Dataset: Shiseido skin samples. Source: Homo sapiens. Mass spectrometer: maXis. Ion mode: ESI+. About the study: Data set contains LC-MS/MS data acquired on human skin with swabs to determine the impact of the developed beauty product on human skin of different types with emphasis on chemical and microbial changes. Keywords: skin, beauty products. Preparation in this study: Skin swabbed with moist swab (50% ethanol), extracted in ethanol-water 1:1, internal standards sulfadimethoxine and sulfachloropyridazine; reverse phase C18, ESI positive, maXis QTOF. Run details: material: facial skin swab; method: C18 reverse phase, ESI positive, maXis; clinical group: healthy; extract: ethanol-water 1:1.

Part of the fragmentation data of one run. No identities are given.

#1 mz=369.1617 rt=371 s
strong (>30%): 190.955 369.162
medium (5-30%): 172.943 196.119 208.954 253.136 287.180 331.218 333.165 344.885 352.211 353.181 354.173 359.198 366.793 367.124 367.158 367.245

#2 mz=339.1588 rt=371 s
strong (>30%): 337.105 339.155
medium (5-30%): 87.042 107.047 142.944 165.137 197.044 228.901 238.013 239.187 250.848 274.220 284.132 286.893 320.236 332.169 332.391 337.231

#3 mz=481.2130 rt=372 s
strong (>30%): 481.215
medium (5-30%): 95.084 116.041 129.090 243.166 254.139 267.121 272.957 287.100 287.188 293.122 296.229 375.247 401.257 402.268 405.306 419.271 479.271

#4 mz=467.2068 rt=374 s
strong (>30%): 467.206
medium (5-30%): 123.081 179.140 198.962 200.977 209.114 222.969 242.953 256.131 307.139 311.084 328.905 355.085 372.883 384.825 448.311 465.320
weak (<5%): 197.078

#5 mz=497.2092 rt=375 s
strong (>30%): 293.126 497.211
medium (5-30%): 128.152 192.948 218.924 259.124 272.959 275.114 277.129 290.971 294.131 305.074 323.088 385.080 403.094 478.825 483.284 495.313

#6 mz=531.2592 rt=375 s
strong (>30%): 531.257
medium (5-30%): 236.942 241.078 319.228 397.258 447.974 451.364 498.503 507.496 516.511 529.242 529.341
weak (<5%): 151.115 284.140 321.125 455.322 508.005 527.669

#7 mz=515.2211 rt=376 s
strong (>30%): 497.211
medium (5-30%): 150.966 187.151 192.950 275.116 293.127 294.138 304.113 305.079 321.118 367.070 476.503 498.206 498.511 504.323 508.000 513.352 513.452

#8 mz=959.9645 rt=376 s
strong (>30%): 959.968
medium (5-30%): 266.170 323.262 357.192 375.253 416.303 492.295 503.205 540.138 624.390 625.203 676.225 716.163 741.672 791.234 845.382 904.168 907.241

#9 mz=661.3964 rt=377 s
strong (>30%): 661.395
medium (5-30%): 265.166 327.208 331.184 350.181 405.250 420.336 422.161 425.178 451.227 487.718 493.273 493.957 592.277 658.462 658.899 659.396 659.496

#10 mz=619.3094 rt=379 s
strong (>30%): 619.309
medium (5-30%): 499.360 617.372
weak (<5%): 141.129 191.146 267.168 279.050 299.184 309.132 333.188 389.880 392.074 436.820 450.414 500.378 501.372 534.151 617.296

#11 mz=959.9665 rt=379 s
strong (>30%): 959.971
medium (5-30%): 227.063 256.062 321.232 392.370 447.225 461.790 462.229 472.186 512.955 521.306 591.041 614.232 687.247 751.005 754.915 803.132 872.277

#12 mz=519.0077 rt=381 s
strong (>30%): 498.496 507.502 517.375
medium (5-30%): 95.014 234.099 277.155 319.144 320.891 329.878 345.213 381.258 408.839 412.189 433.936 451.486 482.386 517.006 517.318

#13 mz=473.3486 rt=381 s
strong (>30%): 473.345
medium (5-30%): 165.082 189.133 216.963 251.172 254.014 258.041 273.078 276.161 287.175 291.202 331.221 343.889 348.957 444.821 460.990 461.502 471.274

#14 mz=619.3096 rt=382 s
strong (>30%): 619.309
medium (5-30%): 499.362 539.422 617.372
weak (<5%): 124.989 197.126 271.918 287.031 311.321 369.819 393.972 419.854 430.952 468.321 473.222 476.382 540.414 609.595

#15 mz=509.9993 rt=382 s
strong (>30%): 281.065 444.011 498.488 507.492 507.986 509.996
medium (5-30%): 168.977 203.071 265.147 291.906 339.288 454.920 495.399 498.980 499.139 507.281 507.442 508.135

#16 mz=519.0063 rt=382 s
strong (>30%): 404.491 498.496 507.511 517.367
medium (5-30%): 97.062 327.197 365.864 369.298 378.138 396.487 424.476 433.939 443.328 453.961 454.917 498.544 512.460 516.512

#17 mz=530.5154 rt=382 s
strong (>30%): 507.490
medium (5-30%): 97.098 103.077 207.051 252.937 287.173 376.217 401.757 416.254 427.470 437.056 450.828 476.218 502.267 507.561 507.851 512.945 527.316

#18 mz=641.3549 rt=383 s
strong (>30%): 561.399
medium (5-30%): 111.079 199.097 205.038 211.114 261.132 271.125 282.013 337.120 381.832 399.130 430.835 449.832 562.387 562.421 577.064 585.396 639.401

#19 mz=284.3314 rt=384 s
strong (>30%): 284.333
medium (5-30%): 157.101 176.081 229.072 247.245 249.891 264.919
weak (<5%): 171.074 249.212

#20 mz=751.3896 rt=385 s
strong (>30%): 751.390
medium (5-30%): 129.051 133.090 206.086 259.090 270.942 330.172 411.184 582.997 592.383 596.963 598.807 608.742 622.384 631.437 651.455 652.729 749.437

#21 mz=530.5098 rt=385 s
strong (>30%): 101.057 132.113 158.057 192.178 221.021 233.082 266.018 271.173 279.898 283.035 283.085 287.118 306.933 387.241 443.861 471.306 507.496 508.013

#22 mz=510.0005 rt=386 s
strong (>30%): 498.486 507.500 507.990
medium (5-30%): 90.975 107.070 113.129 249.145 309.338 369.319 411.082 457.372 484.952 488.792 503.081 507.328 508.283 508.346 508.500

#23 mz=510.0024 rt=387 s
strong (>30%): 498.495 507.327 507.497
medium (5-30%): 123.070 223.131 229.918 288.186 307.120 309.159 368.000 395.488 395.842 437.098 454.928 462.003 465.338 494.814 508.008

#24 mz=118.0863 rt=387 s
strong (>30%): 118.086
medium (5-30%): 100.028

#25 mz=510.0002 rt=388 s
strong (>30%): 507.327 507.500
medium (5-30%): 103.077 177.113 241.151 246.091 255.228 292.102 368.972 397.270 404.490 419.235 427.222 480.481 494.495 498.489 507.997 508.329

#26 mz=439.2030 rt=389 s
strong (>30%): 359.250 439.203
medium (5-30%): 225.152 243.166 261.172 271.155 273.175 279.200 280.188 301.208 319.231 341.238 360.250 377.261 378.257 421.200 422.216 430.200

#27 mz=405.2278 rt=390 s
strong (>30%): 325.271
medium (5-30%): 133.083 214.928 241.943 284.856 286.277 326.270 327.277 358.198 379.209 384.269
weak (<5%): 99.040 144.981 197.081 307.120 307.269 332.865 403.218

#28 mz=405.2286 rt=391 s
strong (>30%): 325.269
medium (5-30%): 178.044 321.205 326.281 339.185 346.388 355.108 359.213 405.227
weak (<5%): 175.110 271.247 283.258 293.044 315.839 322.199 327.271 403.263 403.331

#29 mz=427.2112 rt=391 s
strong (>30%): 427.213
medium (5-30%): 142.939 190.103 239.155 324.328 325.328
weak (<5%): 134.087 135.127 160.944 167.176 170.117 245.072 282.174 303.178 381.196 383.854 420.785 422.258

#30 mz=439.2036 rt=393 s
strong (>30%): 359.248 439.203
medium (5-30%): 167.102 239.158 243.166 249.157 281.897 283.160 287.187 298.248 301.202 356.936 368.141 372.851 377.250 395.247 421.347 437.328

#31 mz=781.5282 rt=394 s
strong (>30%): 781.529
weak (<5%): 89.058 214.123 244.189 322.860 442.734 463.780 465.256 474.139 544.391 548.766 621.987 625.698 636.740 644.205 736.010 777.576 779.466

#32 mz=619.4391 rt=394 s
strong (>30%): 619.439
weak (<5%): 166.092 189.040 228.910 249.097 252.928 255.223 256.226 296.200 327.277 335.219 370.878 407.196 484.766 501.606 540.000 598.662 617.403

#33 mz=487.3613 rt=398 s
strong (>30%): 487.361
weak (<5%): 97.068 175.147 225.118 237.151 250.145 259.086 277.177 315.171 353.696 393.008 399.273 431.250 437.309 453.141 457.787 485.025 485.327

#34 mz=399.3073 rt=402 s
strong (>30%): 399.308
medium (5-30%): 177.105 179.031 201.036 207.146 213.118 213.158 280.967 293.202 296.301 301.905 329.889 330.107 361.010 379.290 389.716 392.180
weak (<5%): 223.104

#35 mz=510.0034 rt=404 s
strong (>30%): 219.219 287.817 293.836 299.971 374.965 377.886 395.473 450.457 454.915 480.477 491.409 498.488 507.201 507.501 508.011
medium (5-30%): 452.507 468.735 507.352

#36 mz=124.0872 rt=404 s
strong (>30%): 124.085
medium (5-30%): 88.951 105.934

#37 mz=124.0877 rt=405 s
strong (>30%): 124.039 124.086
medium (5-30%): 123.055 124.120

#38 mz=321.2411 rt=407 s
strong (>30%): 205.925 321.245
medium (5-30%): 140.155 151.111 240.928 249.107 261.139 268.880 269.065 269.236 285.159 301.263 303.132 303.191 303.286 304.001

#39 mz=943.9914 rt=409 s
strong (>30%): 943.993
medium (5-30%): 267.162 439.205 466.785 535.129 578.238 596.425 646.712 647.201 732.727 785.814 830.009 940.475
weak (<5%): 756.215 787.457 815.408 823.582 880.492

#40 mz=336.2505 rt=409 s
strong (>30%): 95.083 181.086 225.043 297.168 310.909
medium (5-30%): 307.761

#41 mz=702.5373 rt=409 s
strong (>30%): 503.307 702.535
medium (5-30%): 124.123 169.081 175.092 177.115 239.129 286.990 305.156 439.205 459.283 502.281 504.294 530.043 569.750 625.913 657.339 699.457

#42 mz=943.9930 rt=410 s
strong (>30%): 943.991
medium (5-30%): 87.047 99.080 373.823 427.212 549.138 638.541 647.088
weak (<5%): 365.816 369.195 387.173 516.368 586.308 620.381 690.430 693.435 796.402 829.990

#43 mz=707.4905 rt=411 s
strong (>30%): 707.490
medium (5-30%): 421.189 439.204 705.442
weak (<5%): 161.099 204.052 283.279 309.267 317.189 325.269 326.141 481.149 489.177 579.298 586.672 599.374 621.892 670.056

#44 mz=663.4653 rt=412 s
strong (>30%): 227.131 260.966 269.176 271.193 271.215 316.866 320.823 342.237 349.187 433.247 439.204 439.235 440.205 448.215 470.934 503.255 564.342 663.474

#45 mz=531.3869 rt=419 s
strong (>30%): 531.388
medium (5-30%): 387.260 406.066 507.497 513.385 529.336 529.368
weak (<5%): 133.090 223.034 227.243 273.082 285.172 321.202 451.489 457.205 480.504 517.021 528.020

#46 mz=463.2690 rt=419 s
strong (>30%): 383.312 384.318
medium (5-30%): 175.091 200.147 209.036 251.173 271.266 289.208 299.061 305.266 340.210 342.241 369.297 376.215 385.267 403.277 429.962 463.263

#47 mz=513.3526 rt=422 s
strong (>30%): 513.357
medium (5-30%): 169.043 207.135 215.123 233.084 247.171 268.003 318.903 333.207 339.875 378.263 391.361 397.274 469.263 498.284 507.502 510.242 510.317

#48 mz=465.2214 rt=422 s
strong (>30%): 289.207 383.315 465.218
medium (5-30%): 147.114 201.094 223.059 271.190 297.090 315.228 323.844 341.235 351.256 369.304 382.103 384.324 396.994 403.274 463.056

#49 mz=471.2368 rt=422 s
strong (>30%): 471.234
medium (5-30%): 195.153 233.063 254.148 292.822 346.157 347.842 352.135 373.225 391.283 391.343 392.347 427.301 435.328 437.335 453.316 453.361 469.166

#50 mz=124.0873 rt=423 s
strong (>30%): 124.088
medium (5-30%): 105.934

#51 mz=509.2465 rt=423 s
strong (>30%): 403.277 509.248
medium (5-30%): 125.128 189.045 199.149 207.053 284.263 315.226 333.223 351.241 366.050 370.866 429.297 430.301 437.943 447.299 507.310 507.493

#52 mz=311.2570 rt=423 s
strong (>30%): 311.258
medium (5-30%): 127.138 173.138 210.890 251.128 271.157 293.107 294.275 309.310
weak (<5%): 255.013 255.227

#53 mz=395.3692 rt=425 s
strong (>30%): 149.023
medium (5-30%): 233.116 240.101 252.063 266.080 268.095 269.101 296.128 395.364
weak (<5%): 167.035 196.052 224.071 239.061 249.080 250.088 267.090 285.095 369.196

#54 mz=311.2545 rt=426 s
strong (>30%): 280.233 311.254
medium (5-30%): 182.077 250.868 277.215 308.038 309.273

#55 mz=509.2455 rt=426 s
strong (>30%): 509.245
medium (5-30%): 137.103 308.730 315.216 403.270 427.340 429.291 447.301 507.518
weak (<5%): 133.091 251.083 252.198 289.204 298.080 301.091 342.267 430.285 507.487

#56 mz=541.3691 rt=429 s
strong (>30%): 541.373
medium (5-30%): 113.061 117.089 128.071 193.122 218.946 221.136 283.298 285.123 309.301 317.675 405.847 409.659 457.347 458.351 528.010 539.360 539.404

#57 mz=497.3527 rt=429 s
strong (>30%): 497.349
medium (5-30%): 89.060 143.146 154.090 264.900 293.124 360.379 369.897 420.220 475.752 479.352 495.336
weak (<5%): 199.087 277.212 283.260 334.926 355.186 450.957

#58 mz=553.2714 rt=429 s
strong (>30%): 553.275
medium (5-30%): 119.085 127.110 133.083 163.120 240.235 265.143 271.191 272.203 283.261 315.223 359.248 385.272 429.270 447.298 473.310 475.325 515.328

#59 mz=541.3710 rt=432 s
strong (>30%): 327.201 541.370
medium (5-30%): 133.087
weak (<5%): 89.069 107.067 153.088 177.112 239.148 287.144 321.935 328.209 329.212 330.975 341.933 458.366 523.428 524.423 539.402

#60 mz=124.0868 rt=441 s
strong (>30%): 124.087
medium (5-30%): 107.057
